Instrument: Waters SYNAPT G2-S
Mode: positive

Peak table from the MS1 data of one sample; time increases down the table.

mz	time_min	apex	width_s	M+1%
313.138	13.02	3.9e2	49	-
115.914	13.02	3.8e2	8	-
115.527	13.02	2.6e2	6	-
182.340	13.03	3.1e2	9	-
114.070	13.03	3.0e2	16	-
115.623	13.05	4.6e2	9	-
126.055	13.05	3.2e2	14	-
182.558	13.07	3.7e2	8	-
182.064	13.07	3.6e2	14	-
241.271	13.07	2.1e2	6	-
182.037	13.09	4.3e2	16	-
115.228	13.10	3.2e2	19	-
182.097	13.12	4.6e2	31	-
118.206	13.14	4.4e2	6	-
182.663	13.14	4.3e2	8	-
182.485	13.14	3.3e2	11	-
115.965	13.15	3.6e2	9	-
212.237	13.15	3.0e2	13	-
115.375	13.15	2.7e2	10	-
115.642	13.17	4.5e2	12	-
306.305	13.17	3.6e2	17	-
182.590	13.20	4.6e2	10	-
182.843	13.20	4.1e2	15	-
115.406	13.22	4.6e2	15	-
114.035	13.22	4.2e2	12	-
182.680	13.22	3.9e2	5	-
115.872	13.22	3.9e2	7	-
182.149	13.23	4.6e2	13	-
182.807	13.25	4.7e2	30	-
115.868	13.25	4.0e2	12	-
115.322	13.27	4.4e2	20	-
182.511	13.27	4.3e2	9	-
115.305	13.27	2.8e2	7	-
114.022	13.29	3.4e2	9	-
760.218	13.30	2.6e2	7	-
182.226	13.32	4.1e2	7	-
114.048	13.32	3.3e2	13	-
115.351	13.34	4.2e2	11	-
115.247	13.34	3.8e2	6	-
182.710	13.34	3.3e2	7	-
